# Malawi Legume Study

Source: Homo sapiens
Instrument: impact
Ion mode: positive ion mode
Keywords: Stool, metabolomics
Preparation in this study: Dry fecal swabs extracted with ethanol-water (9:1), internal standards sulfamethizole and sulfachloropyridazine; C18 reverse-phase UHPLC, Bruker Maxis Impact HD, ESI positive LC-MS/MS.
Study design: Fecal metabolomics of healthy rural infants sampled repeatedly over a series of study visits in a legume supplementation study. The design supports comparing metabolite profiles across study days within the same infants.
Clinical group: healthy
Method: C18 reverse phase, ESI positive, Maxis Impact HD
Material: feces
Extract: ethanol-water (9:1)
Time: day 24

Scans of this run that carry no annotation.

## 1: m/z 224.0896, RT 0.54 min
84.9591; 7 / 93.0580; 6 / 123.0577; 9 / 162.0555; 8 / 171.9778; 7 / 193.0341; 7 / 194.0834; 12 / 202.0156; 8 / 202.2211; 6 / 205.0908; 14 / 207.0324; 10 / 209.9263; 6 / 220.0516; 8 / 224.0916; 100

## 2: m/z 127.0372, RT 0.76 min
79.0521; 6 / 84.9606; 54 / 102.9702; 23 / 109.0277; 9 / 115.0302; 10 / 127.0386; 100

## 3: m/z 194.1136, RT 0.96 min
127.0719; 27 / 135.0433; 100 / 136.0890; 30 / 154.9671; 42 / 156.0328; 17 / 165.9927; 27 / 167.0325; 30 / 174.9790; 29 / 175.9782; 25 / 177.0238; 22 / 178.9928; 26 / 189.0076; 19

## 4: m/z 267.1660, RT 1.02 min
121.8627; 13 / 137.0387; 10 / 137.0597; 88 / 138.0713; 9 / 193.0817; 12 / 209.0832; 9 / 224.9274; 12 / 230.9341; 9 / 234.0793; 9 / 249.0118; 13 / 250.0166; 12 / 250.1447; 100 / 252.1229; 10 / 252.3006; 9

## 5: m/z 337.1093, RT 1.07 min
173.0086; 58 / 174.9810; 54 / 177.0238; 56 / 193.0981; 40 / 209.2533; 48 / 233.1035; 71 / 259.0372; 60 / 275.2026; 100 / 290.9860; 46 / 291.1206; 48 / 301.9694; 42 / 306.0154; 44 / 314.3123; 58 / 321.8725; 67

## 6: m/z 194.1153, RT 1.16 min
135.0446; 22 / 142.9777; 10 / 154.9396; 6 / 164.9805; 10 / 167.0644; 10 / 169.9457; 6 / 170.9731; 13 / 171.0367; 7 / 176.0831; 7 / 177.1109; 7 / 178.0171; 8 / 179.0043; 7 / 192.1472; 5 / 194.1170; 100

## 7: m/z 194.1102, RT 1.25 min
129.9470; 36 / 135.0464; 94 / 151.0911; 30 / 166.9406; 43 / 167.9769; 51 / 170.9754; 100 / 172.0487; 34 / 177.9273; 31 / 190.9632; 41 / 190.9887; 34

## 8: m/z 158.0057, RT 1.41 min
78.9974; 8 / 106.9731; 10 / 106.9906; 52 / 109.0221; 9 / 114.9713; 9 / 115.9402; 10 / 116.9746; 26 / 125.0007; 100 / 135.9677; 13 / 136.0318; 8 / 146.0357; 12 / 146.9653; 9 / 151.0119; 11 / 158.0025; 28

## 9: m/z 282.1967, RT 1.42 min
86.0963; 93 / 87.0939; 33 / 103.1256; 31 / 111.0838; 55 / 127.0778; 36 / 137.0599; 100 / 138.0579; 40 / 172.9578; 31 / 173.0106; 48 / 182.0124; 43 / 200.9936; 44 / 231.0160; 32 / 245.0451; 32 / 248.9827; 47

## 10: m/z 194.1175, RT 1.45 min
135.0442; 40 / 168.0348; 7 / 172.0913; 11 / 182.0302; 10 / 188.9612; 11 / 194.1197; 100

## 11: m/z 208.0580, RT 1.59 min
162.0549; 100 / 163.0550; 14 / 190.0486; 27 / 208.0599; 7

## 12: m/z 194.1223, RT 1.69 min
81.0686; 51 / 88.9314; 27 / 116.0001; 27 / 128.0468; 32 / 133.0251; 22 / 135.0432; 100 / 136.9930; 32 / 148.0293; 49 / 180.0157; 28 / 188.9711; 37
